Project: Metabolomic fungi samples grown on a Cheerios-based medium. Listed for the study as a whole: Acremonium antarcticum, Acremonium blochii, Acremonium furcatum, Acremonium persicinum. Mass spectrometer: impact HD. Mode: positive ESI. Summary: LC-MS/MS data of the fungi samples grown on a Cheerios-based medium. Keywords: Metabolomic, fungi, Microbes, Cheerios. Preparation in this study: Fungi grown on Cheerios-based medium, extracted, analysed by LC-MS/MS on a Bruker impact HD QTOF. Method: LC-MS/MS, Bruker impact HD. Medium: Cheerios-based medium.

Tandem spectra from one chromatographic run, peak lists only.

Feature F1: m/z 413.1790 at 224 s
| m/z | rel. int. |
|---|---|
| 97.065 | 2 |
| 107.085 | 3 |
| 109.064 | 3 |
| 109.103 | 2 |
| 111.045 | 3 |
| 121.062 | 4 |
| 123.044 | 7 |
| 123.078 | 6 |
| 124.040 | 2 |
| 137.060 | 5 |
| 137.091 | 3 |
| 139.079 | 4 |
| 151.040 | 100 |
| 152.043 | 11 |
| 169.085 | 3 |
| 179.066 | 2 |
| 207.100 | 2 |
| 209.079 | 14 |
| 211.093 | 2 |
| 223.093 | 15 |
| 235.111 | 2 |
| 245.035 | 2 |
| 249.105 | 3 |
| 253.101 | 2 |
| 255.124 | 3 |
| 283.119 | 3 |
| 308.170 | 2 |
| 326.046 | 2 |

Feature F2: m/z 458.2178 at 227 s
| m/z | rel. int. |
|---|---|
| 95.049 | 4 |
| 97.066 | 4 |
| 109.065 | 4 |
| 111.044 | 4 |
| 123.043 | 6 |
| 124.038 | 4 |
| 126.055 | 8 |
| 137.057 | 5 |
| 159.091 | 6 |
| 173.097 | 4 |
| 176.071 | 5 |
| 179.073 | 8 |
| 185.105 | 8 |
| 197.109 | 5 |
| 198.114 | 10 |
| 201.100 | 5 |
| 209.078 | 4 |
| 237.111 | 4 |
| 267.162 | 4 |
| 318.132 | 8 |
| 324.154 | 5 |
| 325.164 | 4 |
| 381.200 | 6 |
| 385.203 | 100 |
| 386.205 | 24 |
| 399.221 | 5 |
| 400.222 | 4 |
| 440.230 | 4 |

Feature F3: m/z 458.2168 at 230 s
| m/z | rel. int. |
|---|---|
| 114.055 | 9 |
| 123.044 | 7 |
| 126.055 | 11 |
| 137.060 | 5 |
| 140.071 | 4 |
| 159.089 | 5 |
| 166.051 | 6 |
| 179.070 | 13 |
| 181.087 | 4 |
| 183.095 | 5 |
| 185.110 | 8 |
| 195.118 | 4 |
| 197.080 | 4 |
| 197.106 | 4 |
| 198.116 | 6 |
| 206.083 | 5 |
| 220.135 | 5 |
| 244.132 | 6 |
| 255.138 | 5 |
| 262.142 | 7 |
| 323.154 | 5 |
| 324.157 | 5 |
| 381.202 | 5 |
| 385.204 | 100 |
| 386.205 | 27 |
| 387.212 | 6 |
| 399.220 | 7 |
| 440.208 | 4 |

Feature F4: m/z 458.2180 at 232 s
| m/z | rel. int. |
|---|---|
| 123.043 | 7 |
| 126.055 | 12 |
| 145.101 | 4 |
| 159.090 | 7 |
| 179.071 | 11 |
| 180.075 | 3 |
| 181.090 | 4 |
| 183.092 | 4 |
| 185.109 | 7 |
| 197.108 | 8 |
| 198.116 | 6 |
| 201.101 | 5 |
| 244.132 | 6 |
| 255.144 | 5 |
| 262.146 | 7 |
| 263.149 | 4 |
| 286.143 | 6 |
| 309.144 | 3 |
| 323.155 | 4 |
| 326.169 | 8 |
| 368.179 | 5 |
| 381.193 | 5 |
| 382.198 | 5 |
| 385.203 | 100 |
| 386.206 | 25 |
| 387.208 | 5 |
| 399.221 | 7 |
| 440.236 | 4 |

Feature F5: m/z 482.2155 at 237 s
| m/z | rel. int. |
|---|---|
| 121.054 | 6 |
| 123.041 | 8 |
| 123.077 | 8 |
| 135.080 | 10 |
| 137.056 | 6 |
| 153.050 | 6 |
| 153.093 | 7 |
| 163.075 | 7 |
| 181.083 | 11 |
| 223.096 | 6 |
| 225.114 | 7 |
| 235.130 | 7 |
| 237.110 | 17 |
| 253.105 | 6 |
| 263.089 | 10 |
| 267.124 | 7 |
| 275.130 | 7 |
| 277.143 | 6 |
| 289.106 | 14 |
| 295.119 | 8 |
| 295.155 | 14 |
| 307.155 | 9 |
| 323.152 | 7 |
| 344.112 | 100 |
| 345.114 | 16 |
| 438.227 | 15 |
| 480.195 | 6 |
| 482.216 | 36 |

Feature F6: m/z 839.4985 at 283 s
| m/z | rel. int. |
|---|---|
| 123.043 | 2 |
| 137.058 | 1 |
| 137.099 | 1 |
| 179.067 | 1 |
| 181.083 | 1 |
| 193.083 | 1 |
| 209.082 | 1 |
| 221.115 | 1 |
| 253.100 | 1 |
| 255.119 | 1 |
| 293.133 | 1 |
| 309.139 | 1 |
| 321.159 | 1 |
| 325.109 | 1 |
| 325.155 | 1 |
| 328.143 | 1 |
| 349.192 | 1 |
| 379.168 | 1 |
| 395.189 | 1 |
| 425.209 | 1 |
| 457.208 | 1 |
| 469.227 | 1 |
| 515.263 | 1 |
| 518.299 | 1 |
| 632.371 | 1 |
| 645.397 | 1 |
| 811.502 | 1 |
| 839.500 | 100 |

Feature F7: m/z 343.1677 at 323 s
| m/z | rel. int. |
|---|---|
| 95.086 | 3 |
| 97.064 | 2 |
| 106.065 | 81 |
| 107.047 | 4 |
| 107.068 | 6 |
| 109.066 | 2 |
| 121.100 | 5 |
| 123.041 | 3 |
| 123.079 | 5 |
| 123.118 | 3 |
| 132.045 | 20 |
| 133.100 | 2 |
| 139.075 | 2 |
| 150.055 | 100 |
| 151.060 | 13 |
| 159.053 | 3 |
| 179.107 | 3 |
| 209.078 | 4 |
| 341.157 | 4 |
| 341.267 | 2 |

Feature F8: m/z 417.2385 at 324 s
| m/z | rel. int. |
|---|---|
| 106.065 | 20 |
| 107.069 | 3 |
| 132.045 | 6 |
| 150.055 | 100 |
| 151.058 | 11 |
| 206.118 | 6 |
| 269.092 | 2 |

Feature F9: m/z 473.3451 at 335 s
| m/z | rel. int. |
|---|---|
| 93.070 | 2 |
| 97.064 | 5 |
| 109.102 | 4 |
| 111.080 | 3 |
| 113.060 | 3 |
| 115.078 | 2 |
| 119.087 | 3 |
| 121.062 | 3 |
| 123.040 | 5 |
| 123.081 | 6 |
| 124.083 | 2 |
| 125.067 | 2 |
| 133.101 | 4 |
| 135.082 | 2 |
| 135.117 | 3 |
| 165.093 | 3 |
| 179.107 | 5 |
| 181.086 | 5 |
| 193.085 | 4 |
| 193.124 | 3 |
| 195.101 | 4 |
| 197.079 | 3 |
| 209.078 | 5 |
| 223.098 | 6 |
| 255.118 | 3 |
| 281.136 | 3 |
| 471.269 | 2 |
| 473.344 | 100 |

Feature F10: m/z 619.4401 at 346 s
| m/z | rel. int. |
|---|---|
| 111.045 | 2 |
| 123.042 | 4 |
| 123.081 | 3 |
| 137.057 | 3 |
| 153.052 | 2 |
| 181.084 | 4 |
| 197.078 | 3 |
| 209.077 | 2 |
| 221.114 | 2 |
| 251.127 | 2 |
| 255.120 | 2 |
| 265.106 | 2 |
| 267.122 | 2 |
| 313.161 | 3 |
| 319.225 | 2 |
| 323.149 | 3 |
| 329.158 | 4 |
| 331.950 | 2 |
| 377.275 | 2 |
| 393.964 | 2 |
| 415.977 | 2 |
| 455.984 | 3 |
| 475.987 | 2 |
| 477.990 | 7 |
| 540.005 | 16 |
| 558.021 | 4 |
| 617.399 | 2 |
| 619.440 | 100 |

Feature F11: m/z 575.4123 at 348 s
| m/z | rel. int. |
|---|---|
| 123.039 | 4 |
| 123.081 | 3 |
| 137.059 | 7 |
| 141.046 | 3 |
| 163.073 | 3 |
| 179.067 | 4 |
| 179.105 | 6 |
| 181.084 | 12 |
| 193.088 | 5 |
| 195.102 | 3 |
| 197.074 | 4 |
| 209.078 | 3 |
| 235.134 | 3 |
| 253.105 | 5 |
| 255.123 | 6 |
| 267.121 | 5 |
| 277.108 | 4 |
| 307.143 | 3 |
| 311.148 | 4 |
| 313.159 | 5 |
| 314.137 | 3 |
| 323.148 | 3 |
| 327.143 | 3 |
| 329.155 | 10 |
| 335.144 | 3 |
| 573.377 | 5 |
| 573.409 | 5 |
| 575.412 | 100 |

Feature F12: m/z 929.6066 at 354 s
| m/z | rel. int. |
|---|---|
| 123.041 | 27 |
| 123.083 | 8 |
| 137.057 | 18 |
| 155.110 | 9 |
| 181.080 | 12 |
| 193.083 | 12 |
| 195.099 | 14 |
| 209.075 | 11 |
| 209.105 | 9 |
| 237.108 | 24 |
| 255.120 | 26 |
| 281.105 | 8 |
| 311.149 | 9 |
| 325.165 | 10 |
| 337.165 | 9 |
| 351.177 | 15 |
| 363.176 | 9 |
| 455.226 | 9 |
| 474.281 | 74 |
| 475.284 | 31 |
| 476.296 | 100 |
| 477.301 | 42 |
| 478.299 | 10 |
| 479.235 | 9 |
| 499.250 | 16 |
| 543.336 | 23 |
| 544.348 | 10 |
| 567.258 | 9 |

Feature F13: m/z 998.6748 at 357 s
| m/z | rel. int. |
|---|---|
| 86.097 | 13 |
| 123.042 | 6 |
| 213.198 | 10 |
| 255.172 | 17 |
| 268.165 | 13 |
| 286.176 | 7 |
| 300.224 | 10 |
| 340.260 | 35 |
| 346.261 | 8 |
| 368.254 | 91 |
| 369.260 | 30 |
| 370.266 | 5 |
| 453.307 | 100 |
| 454.312 | 34 |
| 455.314 | 10 |
| 459.344 | 15 |
| 522.331 | 75 |
| 523.332 | 18 |
| 540.338 | 39 |
| 541.344 | 9 |
| 546.379 | 10 |
| 561.349 | 8 |
| 635.415 | 39 |
| 636.415 | 16 |
| 637.429 | 6 |
| 653.428 | 12 |
| 752.532 | 23 |
| 753.534 | 8 |

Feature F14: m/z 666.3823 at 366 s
| m/z | rel. int. |
|---|---|
| 123.041 | 29 |
| 123.080 | 13 |
| 137.058 | 22 |
| 151.073 | 11 |
| 165.053 | 11 |
| 181.082 | 13 |
| 191.067 | 12 |
| 209.078 | 17 |
| 237.109 | 16 |
| 251.129 | 17 |
| 253.147 | 11 |
| 255.122 | 15 |
| 267.118 | 22 |
| 293.173 | 12 |
| 295.153 | 34 |
| 309.167 | 15 |
| 310.169 | 12 |
| 311.147 | 21 |
| 321.165 | 11 |
| 323.154 | 12 |
| 325.159 | 12 |
| 329.155 | 13 |
| 337.132 | 11 |
| 369.190 | 12 |
| 407.241 | 100 |
| 408.250 | 14 |
| 423.234 | 21 |
| 663.461 | 25 |

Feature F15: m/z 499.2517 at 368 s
| m/z | rel. int. |
|---|---|
| 109.100 | 38 |
| 121.061 | 28 |
| 123.042 | 100 |
| 125.059 | 40 |
| 137.057 | 45 |
| 139.078 | 27 |
| 164.078 | 25 |
| 165.053 | 26 |
| 179.070 | 36 |
| 179.109 | 24 |
| 181.085 | 62 |
| 183.061 | 34 |
| 195.101 | 24 |
| 197.079 | 50 |
| 209.079 | 26 |
| 223.092 | 65 |
| 235.130 | 41 |
| 237.111 | 44 |
| 251.127 | 37 |
| 255.121 | 46 |
| 267.122 | 28 |
| 269.130 | 29 |
| 295.152 | 59 |
| 309.161 | 32 |
| 311.150 | 27 |
| 313.164 | 24 |
| 325.161 | 27 |
| 499.252 | 32 |

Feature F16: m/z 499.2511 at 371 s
| m/z | rel. int. |
|---|---|
| 95.085 | 30 |
| 121.062 | 27 |
| 123.042 | 100 |
| 123.080 | 38 |
| 137.058 | 79 |
| 137.098 | 27 |
| 139.072 | 35 |
| 153.053 | 37 |
| 153.093 | 28 |
| 163.076 | 26 |
| 177.090 | 32 |
| 179.106 | 34 |
| 181.083 | 93 |
| 195.102 | 55 |
| 197.078 | 34 |
| 209.078 | 44 |
| 223.097 | 39 |
| 235.133 | 49 |
| 237.111 | 60 |
| 237.147 | 41 |
| 251.123 | 41 |
| 253.102 | 44 |
| 255.122 | 33 |
| 293.137 | 29 |
| 293.169 | 28 |
| 295.152 | 48 |
| 369.188 | 35 |
| 497.231 | 38 |

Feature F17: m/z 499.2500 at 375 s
| m/z | rel. int. |
|---|---|
| 97.066 | 33 |
| 123.041 | 100 |
| 137.059 | 40 |
| 139.074 | 48 |
| 151.076 | 38 |
| 177.087 | 39 |
| 179.069 | 39 |
| 179.108 | 37 |
| 181.085 | 89 |
| 193.084 | 74 |
| 209.078 | 46 |
| 221.116 | 54 |
| 223.099 | 64 |
| 224.097 | 45 |
| 237.110 | 96 |
| 251.125 | 43 |
| 253.106 | 62 |
| 255.120 | 81 |
| 265.104 | 48 |
| 267.122 | 36 |
| 269.136 | 36 |
| 293.136 | 38 |
| 295.151 | 53 |
| 309.167 | 42 |
| 311.146 | 32 |
| 369.190 | 46 |
| 497.240 | 40 |
| 497.273 | 45 |

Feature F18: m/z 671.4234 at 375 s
| m/z | rel. int. |
|---|---|
| 123.040 | 3 |
| 137.058 | 4 |
| 151.076 | 2 |
| 181.087 | 2 |
| 193.082 | 2 |
| 195.100 | 2 |
| 197.080 | 2 |
| 209.080 | 2 |
| 251.124 | 1 |
| 253.103 | 2 |
| 255.119 | 3 |
| 267.121 | 2 |
| 295.152 | 2 |
| 341.155 | 2 |
| 351.182 | 1 |
| 360.215 | 43 |
| 361.218 | 7 |
| 362.219 | 1 |
| 407.241 | 43 |
| 408.243 | 8 |
| 409.245 | 1 |
| 535.319 | 1 |
| 615.363 | 4 |
| 616.360 | 2 |
| 669.352 | 1 |
| 669.410 | 2 |
| 669.465 | 2 |
| 671.424 | 100 |

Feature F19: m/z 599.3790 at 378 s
| m/z | rel. int. |
|---|---|
| 123.042 | 13 |
| 169.051 | 20 |
| 204.137 | 13 |
| 230.117 | 53 |
| 231.120 | 12 |
| 232.134 | 100 |
| 233.135 | 16 |
| 247.095 | 14 |
| 248.129 | 17 |
| 257.081 | 21 |
| 260.129 | 14 |
| 275.091 | 20 |
| 276.124 | 74 |
| 278.141 | 16 |
| 294.134 | 34 |
| 295.149 | 12 |
| 303.160 | 17 |
| 304.118 | 45 |
| 322.128 | 87 |
| 323.136 | 19 |
| 331.154 | 70 |
| 332.157 | 18 |
| 349.166 | 11 |
| 378.192 | 20 |
| 546.302 | 18 |
| 548.320 | 52 |
| 596.386 | 16 |
| 597.382 | 11 |

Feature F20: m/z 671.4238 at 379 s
| m/z | rel. int. |
|---|---|
| 97.067 | 7 |
| 123.042 | 18 |
| 137.060 | 9 |
| 181.084 | 13 |
| 183.062 | 8 |
| 209.077 | 7 |
| 223.097 | 11 |
| 237.110 | 6 |
| 255.122 | 7 |
| 267.124 | 9 |
| 271.059 | 7 |
| 279.156 | 8 |
| 295.152 | 6 |
| 311.148 | 8 |
| 329.157 | 7 |
| 360.216 | 84 |
| 361.222 | 11 |
| 375.194 | 10 |
| 376.194 | 10 |
| 407.241 | 100 |
| 408.243 | 22 |
| 443.207 | 13 |
| 449.265 | 13 |
| 450.270 | 13 |
| 451.273 | 12 |
| 604.387 | 7 |
| 669.346 | 6 |
| 671.422 | 98 |

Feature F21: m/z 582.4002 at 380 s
| m/z | rel. int. |
|---|---|
| 123.042 | 9 |
| 169.049 | 8 |
| 179.034 | 52 |
| 202.124 | 18 |
| 203.111 | 9 |
| 204.141 | 18 |
| 209.079 | 8 |
| 230.118 | 100 |
| 231.123 | 16 |
| 232.133 | 73 |
| 233.136 | 12 |
| 237.112 | 7 |
| 246.112 | 9 |
| 248.128 | 20 |
| 258.114 | 15 |
| 260.092 | 14 |
| 274.107 | 12 |
| 276.124 | 75 |
| 277.129 | 11 |
| 278.136 | 8 |
| 294.135 | 22 |
| 302.102 | 65 |
| 303.107 | 13 |
| 304.119 | 23 |
| 320.113 | 14 |
| 322.129 | 24 |
| 332.186 | 15 |
| 376.172 | 9 |

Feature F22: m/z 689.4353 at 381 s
| m/z | rel. int. |
|---|---|
| 123.042 | 5 |
| 137.057 | 3 |
| 181.084 | 3 |
| 183.064 | 3 |
| 193.083 | 1 |
| 195.101 | 2 |
| 197.081 | 2 |
| 211.094 | 2 |
| 223.095 | 1 |
| 251.108 | 2 |
| 251.125 | 2 |
| 253.102 | 2 |
| 255.123 | 3 |
| 267.121 | 1 |
| 279.103 | 2 |
| 295.147 | 2 |
| 307.097 | 2 |
| 313.163 | 1 |
| 329.157 | 3 |
| 353.178 | 4 |
| 381.175 | 2 |
| 385.186 | 2 |
| 517.324 | 5 |
| 518.320 | 2 |
| 633.373 | 5 |
| 634.380 | 3 |
| 686.459 | 2 |
| 689.436 | 100 |

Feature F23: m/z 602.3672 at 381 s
| m/z | rel. int. |
|---|---|
| 123.043 | 12 |
| 123.080 | 5 |
| 137.058 | 7 |
| 181.084 | 8 |
| 183.061 | 6 |
| 193.084 | 5 |
| 195.096 | 5 |
| 197.079 | 14 |
| 209.077 | 6 |
| 211.095 | 4 |
| 237.109 | 6 |
| 251.108 | 4 |
| 253.146 | 6 |
| 255.121 | 7 |
| 267.122 | 4 |
| 279.103 | 8 |
| 279.160 | 6 |
| 295.150 | 5 |
| 309.170 | 4 |
| 311.151 | 6 |
| 313.160 | 5 |
| 329.160 | 8 |
| 341.158 | 7 |
| 353.170 | 9 |
| 546.303 | 13 |
| 547.311 | 5 |
| 548.317 | 6 |
| 602.365 | 100 |

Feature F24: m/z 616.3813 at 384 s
| m/z | rel. int. |
|---|---|
| 123.042 | 1 |
| 137.056 | 1 |
| 179.072 | 1 |
| 181.083 | 1 |
| 183.061 | 1 |
| 195.099 | 1 |
| 197.080 | 1 |
| 209.079 | 1 |
| 235.129 | 1 |
| 237.112 | 1 |
| 255.122 | 1 |
| 290.137 | 1 |
| 295.150 | 1 |
| 311.146 | 1 |
| 321.170 | 1 |
| 329.161 | 1 |
| 336.144 | 1 |
| 345.160 | 1 |
| 486.248 | 1 |
| 488.260 | 1 |
| 504.259 | 1 |
| 535.327 | 1 |
| 560.318 | 9 |
| 561.324 | 3 |
| 562.336 | 4 |
| 563.338 | 2 |
| 613.438 | 1 |
| 616.382 | 100 |

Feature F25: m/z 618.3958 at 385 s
| m/z | rel. int. |
|---|---|
| 123.042 | 1 |
| 153.053 | 1 |
| 195.105 | 1 |
| 197.077 | 1 |
| 209.081 | 1 |
| 279.154 | 1 |
| 310.309 | 1 |
| 311.148 | 1 |
| 329.157 | 1 |
| 488.260 | 1 |
| 540.008 | 2 |
| 560.317 | 3 |
| 561.326 | 1 |
| 562.333 | 8 |
| 563.335 | 2 |
| 616.381 | 38 |
| 618.396 | 100 |

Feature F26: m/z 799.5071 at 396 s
| m/z | rel. int. |
|---|---|
| 91.040 | 1 |
| 123.042 | 4 |
| 137.057 | 1 |
| 151.073 | 4 |
| 179.067 | 1 |
| 181.083 | 2 |
| 184.074 | 1 |
| 195.101 | 2 |
| 209.078 | 1 |
| 219.124 | 3 |
| 223.093 | 1 |
| 237.108 | 1 |
| 253.105 | 2 |
| 255.120 | 1 |
| 266.149 | 1 |
| 279.157 | 12 |
| 280.161 | 2 |
| 351.174 | 1 |
| 360.219 | 2 |
| 407.240 | 40 |
| 408.243 | 8 |
| 409.248 | 2 |
| 488.299 | 34 |
| 489.303 | 10 |
| 490.305 | 2 |
| 663.407 | 20 |
| 664.411 | 7 |
| 799.508 | 100 |

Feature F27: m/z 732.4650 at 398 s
| m/z | rel. int. |
|---|---|
| 602.329 | 1 |
| 676.403 | 5 |
| 677.405 | 2 |
| 730.450 | 8 |
| 732.465 | 100 |

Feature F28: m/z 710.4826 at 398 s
| m/z | rel. int. |
|---|---|
| 256.134 | 18 |
| 260.128 | 12 |
| 274.144 | 10 |
| 276.159 | 9 |
| 284.129 | 73 |
| 285.130 | 13 |
| 286.144 | 41 |
| 302.139 | 69 |
| 303.143 | 11 |
| 304.154 | 22 |
| 312.124 | 26 |
| 314.138 | 18 |
| 330.134 | 91 |
| 331.137 | 23 |
| 332.149 | 22 |
| 348.144 | 65 |
| 349.148 | 17 |
| 358.128 | 26 |
| 358.201 | 18 |
| 366.156 | 11 |
| 376.140 | 100 |
| 377.142 | 19 |
| 386.195 | 41 |
| 387.200 | 12 |
| 394.150 | 32 |
| 404.206 | 28 |
| 450.212 | 20 |
| 506.277 | 12 |

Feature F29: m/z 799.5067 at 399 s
| m/z | rel. int. |
|---|---|
| 123.041 | 11 |
| 137.059 | 18 |
| 179.104 | 9 |
| 184.073 | 9 |
| 195.100 | 8 |
| 209.081 | 13 |
| 253.105 | 7 |
| 255.119 | 8 |
| 267.120 | 8 |
| 337.165 | 8 |
| 369.188 | 9 |
| 397.185 | 11 |
| 401.201 | 8 |
| 407.206 | 7 |
| 407.243 | 36 |
| 408.244 | 10 |
| 429.205 | 8 |
| 443.228 | 8 |
| 488.294 | 14 |
| 489.291 | 8 |
| 503.275 | 8 |
| 577.348 | 11 |
| 578.352 | 18 |
| 652.423 | 8 |
| 663.408 | 13 |
| 732.466 | 16 |
| 733.473 | 7 |
| 799.508 | 100 |

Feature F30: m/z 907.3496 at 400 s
| m/z | rel. int. |
|---|---|
| 123.043 | 6 |
| 137.059 | 3 |
| 153.052 | 2 |
| 181.083 | 2 |
| 193.085 | 2 |
| 195.100 | 3 |
| 197.078 | 4 |
| 209.080 | 3 |
| 211.094 | 2 |
| 221.113 | 2 |
| 237.111 | 2 |
| 253.106 | 2 |
| 269.132 | 2 |
| 271.115 | 2 |
| 295.154 | 2 |
| 309.130 | 2 |
| 339.179 | 3 |
| 399.198 | 2 |
| 407.240 | 4 |
| 443.220 | 2 |
| 461.241 | 2 |
| 473.233 | 2 |
| 487.217 | 2 |
| 488.300 | 3 |
| 529.258 | 2 |
| 651.409 | 24 |
| 652.414 | 7 |
| 907.349 | 100 |
